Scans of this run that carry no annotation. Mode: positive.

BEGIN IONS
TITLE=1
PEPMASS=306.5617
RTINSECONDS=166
300.064 28
296.956 23
290.170 28
287.995 23
283.998 37
272.002 23
266.984 28
265.982 91
250.072 29
247.977 100
236.949 25
232.142 29
215.119 23
214.108 28
213.078 32
204.102 26
202.134 23
191.076 31
188.068 74
179.964 32
175.114 22
174.033 26
168.106 25
167.073 29
154.061 37
153.035 28
152.059 22
136.935 32
136.059 24
129.067 28
127.056 29
120.079 34
119.959 33
112.988 22
112.053 27
99.055 33
END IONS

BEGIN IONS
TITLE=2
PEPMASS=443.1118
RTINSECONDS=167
432.044 11
425.061 11
411.427 10
375.143 12
367.027 11
366.958 12
364.910 11
358.114 11
353.228 12
346.009 12
336.042 13
332.069 24
328.176 11
314.111 10
297.972 11
276.057 12
274.087 11
242.111 11
241.000 11
229.042 15
225.071 11
208.108 9
201.001 10
198.021 12
182.079 11
162.064 18
161.057 29
158.044 19
153.059 10
152.057 100
137.061 11
136.061 71
134.031 10
129.098 9
112.051 12
107.058 11
END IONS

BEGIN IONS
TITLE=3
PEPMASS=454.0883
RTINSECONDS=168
452.253 12
443.268 12
397.992 11
394.956 12
392.078 16
380.962 17
364.990 12
362.008 12
354.935 12
352.921 17
346.090 19
344.681 15
344.201 12
342.914 15
339.099 16
329.905 17
323.112 14
321.761 15
308.136 17
240.161 13
235.038 20
230.082 15
226.115 14
200.045 17
196.099 11
193.057 13
187.089 12
161.060 12
154.039 13
152.055 24
148.049 15
137.069 15
136.061 100
130.072 13
129.105 14
112.052 17
END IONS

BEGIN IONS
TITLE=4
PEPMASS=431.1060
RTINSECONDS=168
427.234 18
417.736 16
416.862 16
416.078 18
409.169 19
405.727 18
398.031 15
385.090 22
370.723 18
361.213 20
357.234 17
351.198 20
348.066 15
346.001 16
339.205 18
337.393 20
321.876 22
305.073 18
305.046 20
299.168 18
298.161 19
244.122 19
231.094 21
207.071 15
181.090 15
161.054 17
152.106 15
152.057 100
136.063 31
135.026 18
129.105 20
113.053 15
112.049 67
111.075 16
107.033 17
102.094 18
END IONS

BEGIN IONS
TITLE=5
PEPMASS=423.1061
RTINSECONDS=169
416.237 13
415.502 13
404.265 9
393.238 11
391.204 9
376.023 10
369.062 11
359.363 9
353.146 15
346.154 13
341.100 10
336.123 9
335.270 9
332.081 9
331.223 12
325.187 9
313.882 11
311.063 10
310.826 11
290.052 9
285.165 9
285.085 9
259.910 11
216.148 10
216.086 28
215.137 10
201.139 11
187.103 9
186.075 12
184.077 15
137.068 11
136.061 100
129.104 15
116.076 11
114.067 10
112.049 89
END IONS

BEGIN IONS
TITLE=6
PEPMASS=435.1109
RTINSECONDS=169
433.285 19
433.236 16
433.187 20
432.231 28
393.171 16
387.254 20
373.718 23
362.179 17
355.195 17
336.389 25
332.080 15
317.865 19
317.152 16
312.941 17
311.061 19
303.151 21
300.096 16
298.172 17
244.919 17
233.081 17
217.089 16
216.090 17
212.008 16
209.065 19
161.061 23
152.057 16
137.065 21
136.062 100
135.916 19
135.035 15
130.043 17
129.104 19
125.069 18
121.084 23
116.070 16
110.073 17
END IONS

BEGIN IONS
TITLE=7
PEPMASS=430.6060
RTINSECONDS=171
424.688 17
399.180 17
399.128 17
396.155 17
391.732 16
386.158 16
385.220 16
370.900 20
363.653 17
361.876 17
347.087 16
332.078 19
326.117 16
323.191 16
315.089 20
305.056 20
300.182 16
299.172 15
298.154 14
293.145 24
291.019 14
285.038 18
282.195 17
229.117 14
204.071 17
201.122 26
179.050 16
173.126 15
147.111 16
144.062 15
136.062 45
129.106 17
127.050 100
121.065 15
112.054 23
105.058 15
END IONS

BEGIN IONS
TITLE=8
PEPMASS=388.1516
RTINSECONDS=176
388.150 100
380.221 18
370.176 16
370.149 23
339.162 18
329.931 16
306.232 15
291.124 15
283.943 22
272.104 15
261.112 16
251.061 23
246.132 21
241.140 18
238.087 17
223.156 15
223.105 20
215.949 16
202.052 15
201.097 26
199.080 23
195.886 34
185.091 18
171.152 21
167.089 18
165.058 17
160.954 17
156.071 16
148.059 19
145.069 22
142.055 20
140.001 18
137.085 16
129.101 15
120.079 16
104.103 17
END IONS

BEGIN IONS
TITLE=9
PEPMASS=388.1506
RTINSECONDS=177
388.147 100
384.166 18
368.879 14
336.860 15
326.890 17
326.153 15
306.044 16
298.175 15
297.083 15
295.152 14
283.085 13
275.095 16
272.134 13
271.105 21
266.935 13
253.932 14
209.146 15
202.077 16
197.121 13
196.186 13
193.142 14
188.071 13
176.957 13
172.073 14
171.064 14
162.049 18
143.084 14
139.052 13
138.061 14
136.078 13
130.068 16
129.101 43
120.079 13
119.045 15
112.089 13
97.076 13
END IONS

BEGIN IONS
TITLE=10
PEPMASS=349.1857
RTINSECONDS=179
349.184 100
337.869 10
295.959 7
282.105 7
279.145 7
267.101 10
264.875 7
262.093 9
255.912 9
245.090 7
240.121 7
238.093 8
226.157 8
226.088 10
225.846 7
224.019 9
217.033 8
198.097 9
193.107 7
186.091 6
185.091 7
184.107 7
182.128 6
173.063 8
173.040 6
172.026 8
169.034 8
165.114 7
163.036 7
157.060 7
144.035 8
136.085 7
127.029 8
126.131 6
123.070 6
110.075 7
END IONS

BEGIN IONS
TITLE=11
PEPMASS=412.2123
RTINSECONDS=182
392.200 7
382.234 7
382.152 9
370.206 7
366.151 7
365.162 9
363.077 7
358.156 9
330.918 9
294.147 7
292.096 7
291.168 9
286.067 8
276.157 7
264.894 7
249.138 9
236.083 11
229.142 12
215.149 8
212.176 8
211.136 6
205.130 7
185.076 7
184.110 11
184.073 100
175.119 7
159.094 8
138.101 7
137.095 6
129.101 9
125.002 9
120.080 7
113.073 8
110.096 8
110.071 7
109.044 8
END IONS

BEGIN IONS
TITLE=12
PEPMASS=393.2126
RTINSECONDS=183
393.208 100
389.348 7
377.177 8
352.204 7
339.187 8
337.127 10
309.133 6
307.205 7
295.891 10
269.151 8
260.970 8
255.072 7
245.935 7
241.041 6
236.938 7
216.049 8
201.128 8
200.911 7
197.076 8
195.061 6
191.013 7
175.069 6
172.117 6
168.096 6
168.065 7
167.081 7
159.079 6
158.076 8
150.103 7
149.020 7
136.076 13
129.108 7
127.031 7
124.107 7
120.044 7
112.084 8
END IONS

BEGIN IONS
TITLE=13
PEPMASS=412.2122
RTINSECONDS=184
398.190 13
394.209 12
384.213 17
370.896 13
352.880 13
338.275 13
310.124 12
302.905 12
289.923 14
289.883 14
287.118 13
274.044 14
241.067 12
240.133 11
229.138 13
214.125 14
209.103 12
199.040 11
198.122 17
185.079 17
184.073 100
177.127 13
177.087 11
166.059 11
156.066 11
139.028 13
134.086 11
130.100 12
125.018 12
125.000 15
119.082 15
113.078 14
111.069 11
110.070 13
104.104 13
103.052 14
END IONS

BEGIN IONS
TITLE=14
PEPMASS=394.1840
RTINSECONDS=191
333.126 19
321.151 18
296.150 24
295.931 19
287.961 24
283.138 19
276.103 18
268.064 17
264.968 17
256.112 19
243.870 20
232.106 22
229.126 18
215.093 17
210.093 19
203.114 17
202.060 42
194.117 17
188.037 17
185.039 18
184.101 19
175.061 19
166.059 17
162.912 18
156.063 19
147.113 17
147.075 21
142.055 21
142.031 18
136.075 17
129.032 17
128.036 26
127.032 100
120.080 44
116.070 21
105.110 17
END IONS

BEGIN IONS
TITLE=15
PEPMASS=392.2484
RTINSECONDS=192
392.244 100
375.208 16
371.237 15
362.716 45
344.740 12
344.220 16
343.718 24
340.225 15
337.222 13
335.707 28
335.215 11
330.390 12
327.196 11
321.211 13
320.716 13
314.697 12
307.201 12
299.854 13
299.185 12
277.179 12
272.189 12
271.117 12
269.161 12
249.135 13
246.159 13
242.108 13
235.154 14
215.140 13
202.069 15
173.097 12
159.091 13
139.099 14
136.103 13
136.052 12
115.094 13
101.067 13
END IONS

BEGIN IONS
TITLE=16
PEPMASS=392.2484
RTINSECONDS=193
392.244 100
388.763 10
366.246 13
364.230 11
364.166 9
362.713 18
335.955 10
335.218 22
335.149 8
334.712 11
326.692 11
306.699 13
298.175 12
295.908 14
281.965 12
277.939 12
273.169 12
270.190 9
225.119 9
217.167 9
188.103 10
184.037 9
183.983 12
175.117 12
172.099 9
171.108 12
170.089 11
162.080 10
154.051 9
149.020 18
132.082 9
131.069 8
129.098 9
120.079 9
119.054 15
107.964 10
END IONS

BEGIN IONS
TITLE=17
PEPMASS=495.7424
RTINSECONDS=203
495.741 41
482.925 19
470.900 16
467.572 24
454.980 20
452.738 22
431.230 22
419.907 18
406.138 24
387.218 21
386.203 42
377.704 20
371.206 30
365.044 19
357.170 16
319.179 21
311.187 17
279.130 20
263.723 17
257.107 16
249.157 17
233.181 20
223.093 17
206.087 18
201.136 23
192.069 25
187.089 16
185.118 17
175.040 34
159.091 100
156.123 17
156.075 17
120.080 30
117.073 16
110.071 18
106.045 16
END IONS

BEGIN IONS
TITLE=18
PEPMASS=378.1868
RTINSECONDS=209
363.228 20
335.215 21
333.171 26
305.165 19
304.160 18
292.159 23
291.154 23
277.153 25
276.156 18
275.157 100
274.146 19
272.187 27
271.181 27
267.078 19
263.160 19
262.935 23
257.112 24
244.915 24
221.083 23
219.149 19
211.064 19
210.128 24
186.092 22
185.037 19
174.990 21
161.083 20
159.094 26
151.009 18
148.107 19
146.058 20
143.044 18
141.049 19
127.091 24
127.060 22
127.029 37
112.017 20
END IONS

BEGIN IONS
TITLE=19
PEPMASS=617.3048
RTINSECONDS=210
617.299 100
615.762 25
614.314 24
608.289 20
599.227 18
582.236 17
572.781 18
552.768 21
544.764 20
543.775 23
533.834 18
530.267 17
530.194 19
529.777 20
529.273 35
520.233 19
510.326 19
495.758 19
488.007 17
480.239 20
472.733 22
426.852 22
356.185 24
306.130 19
287.134 20
263.141 19
262.126 18
260.154 22
259.153 17
232.094 20
227.106 17
215.981 26
175.038 17
147.077 17
142.124 18
116.070 26
END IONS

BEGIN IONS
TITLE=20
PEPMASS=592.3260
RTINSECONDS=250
556.312 11
523.247 11
505.219 12
466.127 14
452.797 10
447.502 11
446.349 13
440.111 11
411.201 10
400.095 12
397.238 14
393.245 13
379.197 14
368.397 13
358.167 14
356.215 16
337.160 15
317.992 10
301.082 12
296.110 12
295.121 22
270.086 14
267.163 11
242.151 10
222.897 10
217.141 13
187.138 14
186.073 16
185.078 10
184.074 100
169.130 11
159.119 12
159.093 15
137.064 13
115.041 14
107.962 11
END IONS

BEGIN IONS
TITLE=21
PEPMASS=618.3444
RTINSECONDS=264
602.388 14
600.143 13
583.307 12
580.206 16
534.087 11
525.338 15
484.334 15
473.893 14
471.807 12
462.803 20
462.203 19
417.264 11
416.228 13
410.999 15
389.760 15
383.257 16
379.073 14
351.203 13
341.419 14
326.178 15
318.183 14
313.123 19
289.175 14
260.070 15
241.146 13
238.996 11
234.145 14
233.144 19
227.172 11
211.145 16
200.090 17
185.073 15
184.073 100
183.152 14
129.101 26
98.985 18
END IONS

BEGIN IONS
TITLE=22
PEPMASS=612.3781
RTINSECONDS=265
612.373 100
610.363 37
610.273 9
609.334 7
596.363 7
592.351 7
568.402 9
467.808 8
463.775 8
463.732 9
458.263 10
457.075 8
452.898 8
416.231 7
379.189 9
364.158 7
359.890 8
351.203 8
349.155 8
344.862 10
306.152 10
285.007 7
272.163 9
249.106 7
223.132 9
202.069 8
189.136 7
181.089 8
179.958 8
166.072 8
133.106 9
132.989 7
132.104 8
107.968 7
105.110 11
104.106 11
END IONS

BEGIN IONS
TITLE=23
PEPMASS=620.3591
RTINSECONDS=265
620.363 7
618.303 7
584.317 12
582.312 7
578.319 9
566.312 7
482.011 8
472.451 6
462.251 6
454.326 9
437.159 10
435.081 10
424.950 8
422.190 8
420.310 8
419.278 7
416.886 8
406.128 7
384.334 8
371.033 9
363.213 9
357.143 6
349.058 8
348.850 9
343.946 8
336.038 6
322.222 7
283.155 7
249.147 7
221.115 7
219.066 6
205.090 6
185.079 9
184.072 100
165.127 9
136.075 7
END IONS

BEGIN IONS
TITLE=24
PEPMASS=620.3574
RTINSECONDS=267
584.335 13
487.958 12
481.225 16
469.208 15
464.237 13
448.002 14
424.217 12
424.191 15
422.209 15
405.209 16
404.873 16
401.265 14
373.283 15
371.163 11
347.157 12
346.920 16
325.183 13
300.105 13
297.216 15
297.124 14
281.169 13
273.161 16
270.186 13
266.990 13
248.968 15
213.089 15
185.077 14
184.075 100
183.133 16
159.114 12
150.092 14
149.092 13
141.105 13
126.001 14
113.096 13
105.108 18
END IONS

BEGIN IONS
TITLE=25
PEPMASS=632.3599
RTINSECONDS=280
630.366 11
609.766 11
596.320 15
583.316 9
582.327 10
566.832 10
566.321 13
564.291 10
550.240 11
452.174 11
451.285 10
427.888 10
419.238 10
417.813 9
413.196 9
394.157 12
393.833 13
392.073 14
388.174 9
379.173 10
351.207 10
349.069 10
341.191 10
322.890 10
297.117 9
281.176 10
263.193 12
261.114 10
255.129 10
245.061 9
215.131 11
185.070 14
184.073 100
179.052 10
124.998 9
104.108 14
END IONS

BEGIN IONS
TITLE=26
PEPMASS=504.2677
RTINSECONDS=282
504.263 100
502.302 3
488.298 5
487.247 4
486.251 13
485.244 3
474.252 7
462.242 3
460.266 3
377.119 3
376.231 3
369.161 3
369.131 3
356.189 3
343.183 3
334.756 4
323.184 3
305.133 6
304.184 3
281.206 3
256.170 4
240.121 3
223.135 3
223.090 3
199.098 3
197.079 3
189.032 3
180.172 3
177.051 3
167.139 3
164.151 3
152.111 3
144.064 4
144.015 3
121.099 3
98.059 3
END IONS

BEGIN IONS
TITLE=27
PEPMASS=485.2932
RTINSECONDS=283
483.303 9
476.278 9
471.245 9
470.298 13
466.311 10
449.294 13
448.309 15
431.300 21
430.297 31
420.151 10
420.110 10
414.282 15
413.338 9
413.286 31
412.284 100
401.261 9
338.251 14
337.252 45
321.065 9
319.241 34
316.053 10
304.187 12
280.029 9
263.125 10
241.142 10
228.142 9
227.147 17
223.054 10
197.045 9
194.117 9
179.105 10
173.100 11
155.068 10
123.081 9
END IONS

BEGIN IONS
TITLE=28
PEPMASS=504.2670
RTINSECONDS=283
504.261 100
502.454 26
496.205 26
488.226 18
486.254 29
452.749 22
441.188 17
385.192 19
363.307 18
359.158 25
358.008 24
343.206 20
341.179 22
335.148 21
332.222 23
326.066 20
308.066 20
300.181 19
298.109 19
279.121 20
264.133 20
257.036 28
256.169 19
254.113 23
245.055 22
235.154 19
212.149 23
209.073 19
207.057 27
195.125 19
191.109 26
184.080 36
154.984 26
131.082 22
106.070 20
91.058 22
END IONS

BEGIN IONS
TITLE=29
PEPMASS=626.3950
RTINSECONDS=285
624.374 97
623.306 84
595.360 53
566.283 75
549.106 53
544.123 52
541.216 65
522.809 56
474.235 58
467.210 70
462.237 63
460.549 94
452.504 85
443.251 56
442.293 67
439.985 81
439.206 59
436.531 52
427.262 63
423.204 68
411.164 66
409.249 59
402.949 69
386.873 53
385.270 56
378.012 85
322.876 53
280.186 59
265.150 60
210.154 60
209.004 52
203.006 59
184.069 69
133.109 64
132.101 100
104.106 68
END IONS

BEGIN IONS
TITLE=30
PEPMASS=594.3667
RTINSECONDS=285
594.361 100
577.349 30
576.352 32
574.364 12
563.475 14
559.347 13
558.845 13
558.348 29
537.893 12
510.273 12
508.517 12
447.199 12
439.881 12
426.260 16
413.230 12
411.165 11
406.493 12
395.119 17
379.163 15
351.170 14
303.030 14
279.148 14
278.158 13
233.129 12
231.900 13
229.123 13
223.091 14
211.116 14
184.076 22
179.105 13
164.080 15
158.956 12
149.093 14
132.106 17
105.109 18
104.106 52
END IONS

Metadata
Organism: Acropora yongei
Acquired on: maXis
Preparation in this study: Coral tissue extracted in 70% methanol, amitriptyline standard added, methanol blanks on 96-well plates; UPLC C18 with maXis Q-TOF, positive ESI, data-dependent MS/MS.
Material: coral tissue extract
Method: C18 UPLC, positive ESI, maXis Q-TOF
Extract: 70% methanol
Dataset: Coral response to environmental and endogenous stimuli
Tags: coral, bleaching, growth, ontogeny
MassIVE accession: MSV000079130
